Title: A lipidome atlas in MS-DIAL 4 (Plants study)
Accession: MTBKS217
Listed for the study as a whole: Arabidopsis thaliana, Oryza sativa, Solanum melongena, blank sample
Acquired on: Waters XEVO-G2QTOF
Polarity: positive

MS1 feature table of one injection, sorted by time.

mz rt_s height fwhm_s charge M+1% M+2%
171.152 386 7.4e2 23 - - -
778.538 386 7.2e2 29 - - -
780.040 386 4.5e2 12 - - -
177.164 386 4.3e2 14 - - -
669.621 387 2.2e3 8 - - -
519.483 387 5.3e2 10 - - -
151.095 387 4.2e2 9 - - -
846.715 389 2.2e3 13 - - -
600.552 389 1.5e3 7 - - -
616.562 389 1.2e3 10 - - -
568.438 389 7.5e2 11 - - -
553.364 389 7.1e2 11 - - -
757.558 389 5.2e2 19 - - -
293.212 389 4.5e2 20 - - -
450.342 389 4.4e2 10 - - -
912.748 391 5.6e2 11 - - -
393.289 391 3.4e2 29 - - -
695.635 393 2.3e3 10 - - -
749.628 393 2.1e3 9 - - -
567.557 393 1.1e3 11 - - -
171.148 393 9.8e2 22 - - -
293.206 393 6.1e2 13 - - -
1465.945 393 4.3e2 18 - - -
749.613 395 2.3e3 14 - - -
780.629 395 1.9e3 14 1 77 -
722.647 395 1.6e3 16 - - -
678.571 395 1.3e3 8 - - -
736.623 395 1.0e3 9 - - -
167.034 395 8.6e2 40 - - -
783.552 395 6.4e2 11 - - -
566.554 395 5.4e2 13 - - -
719.591 395 4.9e2 12 - - -
759.568 395 4.9e2 13 - - -
723.660 395 4.0e2 9 - - -
279.158 396 1.3e3 32 - - -
647.582 396 9.2e2 11 - - -
787.581 396 9.0e2 9 - - -
568.419 396 8.9e2 11 - - -
765.629 396 7.2e2 10 - - -
614.573 396 5.8e2 14 - - -
821.645 396 4.6e2 6 - - -
826.701 396 3.7e2 15 - - -
573.524 397 2.4e3 8 1 30 -
720.645 397 2.0e3 6 - - -
592.560 397 1.4e3 6 1 42 -
756.532 397 5.8e2 16 - - -
661.590 397 4.5e2 7 - - -
569.441 397 4.3e2 10 - - -
1049.834 397 3.7e2 10 - - -
440.477 397 3.3e2 10 - - -
620.547 398 1.4e3 9 - - -
634.576 398 1.0e3 6 - - -
786.673 398 5.9e2 8 - - -
205.084 398 5.3e2 6 - - -
419.315 398 5.2e2 20 - - -
519.478 398 4.6e2 14 - - -
907.550 398 4.3e2 10 - - -
1461.948 398 3.5e2 10 - - -
606.576 399 2.7e3 6 1 33 -
718.667 399 9.2e2 4 - - -
1468.922 399 8.1e2 10 - - -
1467.937 399 7.0e2 12 - - -
450.356 399 3.7e2 8 - - -
251.185 400 8.7e2 26 - - -
570.497 400 8.3e2 8 - - -
780.532 400 7.9e2 7 - - -
824.692 400 6.1e2 21 - - -
581.478 400 5.6e2 8 - - -
1037.759 400 3.6e2 7 - - -
884.735 401 1.4e3 6 - - -
940.785 401 8.4e2 6 - - -
782.554 401 7.1e2 8 - - -
792.672 401 5.0e2 6 - - -
765.527 401 4.4e2 17 - - -
798.651 401 3.7e2 11 - - -
792.563 401 3.2e2 8 - - -
619.567 402 2.4e3 6 1 39 -
784.587 402 6.6e2 6 - - -
543.488 402 5.0e2 6 - - -
881.650 402 4.8e2 5 1 71 -
413.274 402 2.8e2 10 - - -
865.689 403 2.6e3 5 1 78 -
911.760 403 1.8e3 8 1 34 -
1058.821 403 1.6e3 4 - - -
863.730 403 5.7e2 9 - - -
801.610 403 4.5e2 14 - - -
424.787 403 3.4e2 6 - - -
638.545 403 3.4e2 8 - - -
397.377 403 3.4e2 8 - - -
708.683 404 2.7e3 4 1 57 -
646.610 404 1.9e3 9 1 45 -
572.539 404 5.3e2 9 - - -
766.679 404 3.2e2 9 - - -
738.695 404 1.9e3 4 - - -
552.441 404 1.1e3 10 - - -
190.958 404 1.1e3 27 - - -
888.756 404 8.3e2 9 - - -
228.197 404 6.8e2 6 - - -
800.617 404 6.8e2 6 - - -
688.485 404 6.2e2 11 - - -
614.556 404 4.7e2 4 - - -
199.169 404 4.1e2 8 - - -
128.106 404 3.3e2 8 - - -
209.082 404 2.9e2 6 - - -
886.741 405 1.2e3 8 1 51 -
907.512 405 5.7e2 12 - - -
891.702 405 4.6e2 4 - - -
782.575 405 4.4e2 8 - - -
621.606 406 1.1e3 10 - - -
690.498 406 8.0e2 10 - - -
419.321 406 6.1e2 12 - - -
929.786 406 5.3e2 5 - - -
870.690 406 4.4e2 13 - - -
621.617 407 2.5e3 8 1 49 -
609.521 407 1.6e3 6 1 47 -
698.664 407 9.7e2 4 - - -
758.573 407 6.3e2 5 - - -
871.680 407 6.2e2 2 - - -
667.576 407 4.0e2 5 - - -
118.088 407 3.1e2 20 - - -
1464.985 407 2.3e3 16 1 83 34
640.621 407 2.0e3 6 - - -
626.552 407 1.8e3 6 1 62 -
610.609 407 6.9e2 5 - - -
666.637 407 4.0e2 9 - - -
638.633 409 2.6e3 7 - - -
720.649 409 1.5e3 7 - - -
710.643 409 1.1e3 7 - - -
121.125 409 6.0e2 6 - - -
908.516 409 5.4e2 5 - - -
1469.940 409 5.4e2 8 - - -
625.617 409 4.4e2 10 - - -
628.582 410 2.1e3 7 1 28 -
1467.005 410 8.4e2 17 - - -
251.190 410 8.0e2 10 - - -
605.576 410 7.6e2 7 - - -
712.676 410 7.5e2 7 - - -
427.379 411 1.6e3 16 - - -
720.639 411 1.3e3 8 - - -
279.161 411 1.1e3 27 - - -
670.640 411 7.8e2 10 - - -
715.502 411 6.7e2 7 - - -
602.557 411 4.1e2 7 - - -
450.349 411 4.1e2 18 - - -
749.632 412 2.7e3 12 - - -
1008.810 412 8.8e2 3 - - -
341.315 412 5.7e2 4 - - -
855.521 412 5.3e2 5 - - -
767.660 412 4.8e2 8 - - -
1465.993 413 1.7e3 16 - - -
497.527 413 1.1e3 5 - - -
744.700 413 1.1e3 6 1 69 -
730.686 413 9.0e2 5 - - -
167.035 413 8.7e2 23 - - -
892.528 413 6.3e2 6 - - -
671.640 413 5.8e2 6 - - -
481.530 413 5.7e2 6 - - -
738.600 413 5.3e2 4 - - -
271.238 413 3.1e2 7 - - -
758.705 414 1.5e3 6 - - -
938.783 414 1.0e3 8 - - -
712.500 414 7.9e2 18 - - -
690.509 414 7.4e2 8 - - -
259.242 414 5.7e2 6 - - -
205.195 414 4.3e2 4 - - -
439.489 414 3.9e2 4 - - -
195.127 414 3.9e2 9 - - -
149.134 414 3.6e2 4 - - -
840.690 414 3.6e2 6 - - -
425.378 414 1.8e3 6 1 37 -
739.668 414 1.5e3 7 - - -
407.368 414 1.2e3 4 - - -
498.528 414 8.1e2 8 - - -
635.591 414 6.3e2 3 - - -
231.210 414 5.5e2 8 - - -
784.570 414 5.3e2 11 - - -
857.514 414 4.6e2 11 - - -
551.412 414 3.6e2 7 - - -
870.743 414 3.3e2 13 - - -
425.374 415 2.1e3 5 1 33 -
663.601 415 1.6e3 4 1 51 -
697.640 415 8.6e2 13 - - -
536.429 415 6.8e2 5 - - -
872.737 415 5.7e2 4 - - -
454.501 415 5.6e2 9 - - -
916.794 415 5.1e2 11 - - -
717.570 415 4.2e2 6 - - -
691.501 415 3.6e2 9 - - -
900.529 415 3.5e2 3 - - -
719.458 415 2.9e2 12 - - -
654.613 416 2.2e3 7 1 34 -
427.384 416 1.9e3 7 - - -
702.654 416 5.0e2 4 - - -
906.254 417 1.8e3 7 - - -
895.537 417 1.4e3 5 - - -
251.185 417 8.8e2 8 - - -
909.257 417 8.0e2 7 - - -
111.095 417 5.8e2 14 - - -
129.107 417 5.4e2 12 - - -
778.540 417 4.7e2 8 - - -
